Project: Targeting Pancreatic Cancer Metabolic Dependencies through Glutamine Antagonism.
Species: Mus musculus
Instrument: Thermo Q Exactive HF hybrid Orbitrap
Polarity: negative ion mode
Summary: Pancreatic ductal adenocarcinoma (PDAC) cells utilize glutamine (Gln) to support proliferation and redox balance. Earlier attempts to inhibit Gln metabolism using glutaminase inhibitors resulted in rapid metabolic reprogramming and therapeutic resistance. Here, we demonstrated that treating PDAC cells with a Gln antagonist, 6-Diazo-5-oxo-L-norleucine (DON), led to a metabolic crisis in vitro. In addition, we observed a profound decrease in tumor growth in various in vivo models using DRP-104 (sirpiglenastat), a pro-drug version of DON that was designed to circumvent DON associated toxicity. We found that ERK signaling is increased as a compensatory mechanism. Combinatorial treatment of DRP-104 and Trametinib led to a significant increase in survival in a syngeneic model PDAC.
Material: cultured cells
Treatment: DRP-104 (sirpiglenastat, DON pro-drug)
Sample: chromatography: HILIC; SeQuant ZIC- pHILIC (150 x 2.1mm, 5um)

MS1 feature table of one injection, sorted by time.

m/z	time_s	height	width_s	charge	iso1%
152.093	715	6.0e4	17	-	-
77.977	715	4.5e4	12	-	-
188.066	715	3.9e4	13	-	-
189.039	715	3.8e4	13	-	-
520.129	715	2.9e4	11	-	-
152.024	716	1.3e5	17	-	-
121.854	716	1.3e5	13	-	-
121.899	716	8.6e4	13	-	-
165.978	716	7.8e4	32	-	-
487.501	716	7.5e4	11	-	-
77.990	716	7.2e4	7	-	-
78.012	716	6.8e4	14	-	-
145.628	716	6.2e4	8	-	-
78.013	716	5.9e4	6	-	-
130.086	716	4.9e4	19	-	-
146.429	716	3.8e4	15	-	-
112.985	716	3.4e4	18	-	-
226.800	716	3.4e4	14	-	-
145.662	716	3.4e4	8	-	-
167.034	716	2.9e4	18	-	-
223.797	717	9.9e4	102	-	-
77.989	717	8.4e4	24	-	-
191.019	717	8.2e4	16	-	-
78.945	717	8.1e4	14	-	-
116.070	717	3.2e4	32	-	-
207.829	717	2.8e4	18	-	-
80.964	719	1.5e5	9	-	-
96.985	719	1.2e5	13	-	-
121.897	719	8.9e4	18	-	-
351.093	719	6.0e4	9	-	-
182.101	719	6.0e4	14	-	-
77.978	719	3.6e4	14	-	-
534.157	719	2.7e4	9	-	-
95.979	720	1.1e5	13	-	-
321.129	720	1.1e5	15	1	20
121.853	720	9.1e4	11	-	-
121.877	720	7.8e4	13	-	-
121.886	720	2.7e4	15	-	-
96.951	722	1.4e5	15	-	-
168.042	722	1.1e5	23	-	-
94.963	722	1.1e5	31	-	-
96.986	722	1.1e5	17	-	-
78.945	722	8.5e4	12	-	-
152.010	722	7.6e4	25	-	-
182.013	722	6.7e4	15	-	-
78.971	722	6.3e4	13	-	-
272.053	722	4.9e4	16	-	-
135.029	722	4.1e4	9	-	-
301.064	722	3.8e4	11	-	-
136.042	724	1.6e5	4	-	-
168.042	724	1.0e5	20	-	-
152.011	724	8.6e4	13	-	-
280.035	724	5.2e4	23	-	-
91.005	724	4.5e4	53	-	-
121.875	725	9.4e4	15	-	-
173.998	725	6.2e4	10	-	-
337.078	725	3.7e4	16	-	-
300.048	725	3.4e4	11	-	-
116.071	725	2.8e4	30	-	-
77.027	726	1.2e5	15	-	-
130.050	726	8.2e4	12	-	-
78.000	726	7.1e4	19	-	-
78.011	726	6.0e4	8	-	-
133.026	726	4.9e4	18	-	-
119.029	726	4.8e4	16	-	-
78.022	726	3.8e4	8	-	-
185.081	726	3.2e4	29	-	-
123.926	726	2.7e4	14	-	-
119.016	727	1.2e5	14	-	-
287.049	727	8.9e4	12	-	-
133.026	727	6.2e4	17	-	-
154.011	727	4.6e4	16	-	-
91.037	727	3.3e4	28	-	-
159.021	727	3.0e4	12	-	-
121.853	729	8.3e4	8	-	-
292.059	729	8.0e4	10	-	-
154.012	729	5.6e4	12	-	-
139.044	729	5.3e4	13	-	-
245.061	729	4.8e4	21	-	-
131.671	729	3.6e4	13	-	-
78.012	730	7.7e4	5	-	-
77.989	730	7.4e4	8	-	-
119.029	730	6.3e4	9	-	-
78.001	730	3.9e4	6	-	-
139.043	730	3.7e4	16	-	-
74.035	730	3.7e4	14	-	-
167.057	730	3.5e4	13	-	-
159.029	730	3.5e4	25	-	-
132.389	730	3.5e4	13	-	-
159.029	730	3.1e4	43	-	-
397.113	730	3.0e4	11	-	-
121.898	731	8.3e4	8	-	-
71.013	731	7.4e4	17	-	-
78.970	731	7.2e4	10	-	-
136.862	731	6.9e4	24	-	-
174.081	731	5.9e4	10	-	-
182.102	731	5.6e4	12	-	-
121.854	731	5.4e4	8	-	-
116.933	731	5.0e4	10	-	-
91.036	731	4.4e4	19	-	-
92.062	731	4.3e4	6	-	-
214.104	731	4.1e4	12	-	-
77.990	731	3.9e4	9	-	-
78.023	731	3.4e4	6	-	-
88.054	733	9.6e4	8	-	-
183.061	733	5.8e4	14	-	-
78.012	733	5.5e4	5	-	-
121.873	734	5.5e4	6	-	-
78.011	735	5.3e4	9	-	-
140.070	735	3.6e4	24	-	-
77.999	735	3.2e4	9	-	-
131.034	735	2.9e4	11	-	-
80.964	736	1.6e5	18	-	-
136.861	736	7.5e4	42	-	-
77.988	736	5.2e4	6	-	-
111.008	736	3.6e4	9	-	-
487.099	736	2.8e4	10	-	-
78.971	737	3.8e4	17	-	-
161.045	739	1.5e5	18	-	-
104.015	739	4.5e4	9	-	-
157.050	739	3.2e4	21	-	-
94.997	740	9.1e4	17	-	-
269.088	740	6.4e4	9	-	-
163.072	740	6.1e4	15	-	-
91.037	740	3.7e4	16	-	-
212.962	740	3.6e4	12	-	-
306.174	740	3.3e4	10	-	-
305.982	740	3.0e4	5	-	-
278.000	740	3.0e4	10	-	-
146.077	740	2.7e4	9	-	-
208.934	740	2.7e4	8	-	-
450.172	740	2.7e4	9	-	-
217.082	741	1.7e5	8	1	10
247.093	741	1.6e5	9	1	9
114.935	741	1.5e5	39	-	-
134.046	741	8.5e4	17	-	-
195.050	741	5.1e4	15	-	-
274.104	741	2.7e4	12	-	-
334.125	741	2.7e4	12	-	-
211.001	743	1.9e5	16	-	-
243.098	743	7.5e4	19	-	-
306.989	743	4.7e4	10	-	-
248.983	743	4.1e4	12	-	-
169.097	743	3.9e4	10	-	-
360.140	743	3.5e4	11	-	-
270.967	744	6.8e4	10	-	-
121.896	744	4.5e4	10	-	-
228.948	744	3.8e4	16	-	-
89.042	745	7.0e4	109	-	-
185.081	745	3.4e4	70	-	-
80.964	746	1.5e5	8	-	-
181.013	746	1.2e5	12	1	8
191.019	746	1.1e5	40	-	-
135.970	746	1.1e5	68	-	-
485.057	746	6.4e4	11	-	-
121.877	746	6.1e4	5	-	-
121.853	746	5.6e4	7	-	-
322.921	746	5.5e4	16	-	-
323.131	746	5.5e4	13	-	-
487.502	746	3.9e4	7	-	-
77.990	746	3.4e4	7	-	-
137.023	746	3.0e4	13	-	-
496.109	746	2.9e4	15	-	-
543.062	748	1.4e5	9	1	17
126.904	748	1.0e5	71	-	-
121.897	748	5.8e4	13	-	-
195.999	748	5.6e4	31	-	-
382.994	748	4.7e4	13	-	-
177.040	748	4.2e4	30	-	-
373.010	748	3.9e4	14	-	-
553.047	748	3.1e4	9	-	-
390.885	748	3.0e4	14	-	-
401.005	749	1.9e5	14	1	14
78.011	749	6.1e4	7	-	-
647.062	749	5.4e4	9	-	-
121.851	749	4.5e4	9	-	-
172.025	749	4.5e4	9	-	-
114.900	749	4.4e4	87	-	-
345.010	749	3.8e4	18	-	-
174.946	749	3.5e4	21	-	-
140.070	749	3.0e4	55	-	-
478.983	749	2.8e4	15	-	-
209.012	749	2.7e4	16	-	-
687.060	751	1.0e5	9	1	22
77.989	751	4.8e4	9	-	-
216.830	751	4.2e4	51	-	-
313.946	751	4.0e4	13	-	-
78.000	751	3.9e4	13	-	-
524.079	751	3.7e4	9	-	-
407.025	751	3.4e4	10	-	-
453.057	751	3.2e4	8	-	-
649.076	751	2.7e4	13	-	-
468.998	752	1.5e5	14	1	16
572.088	752	7.4e4	9	-	-
323.134	752	6.2e4	17	-	-
77.988	752	5.4e4	12	-	-
417.017	752	4.7e4	14	-	-
192.017	752	4.2e4	12	-	-
232.010	752	4.1e4	16	-	-
138.979	752	3.3e4	10	-	-
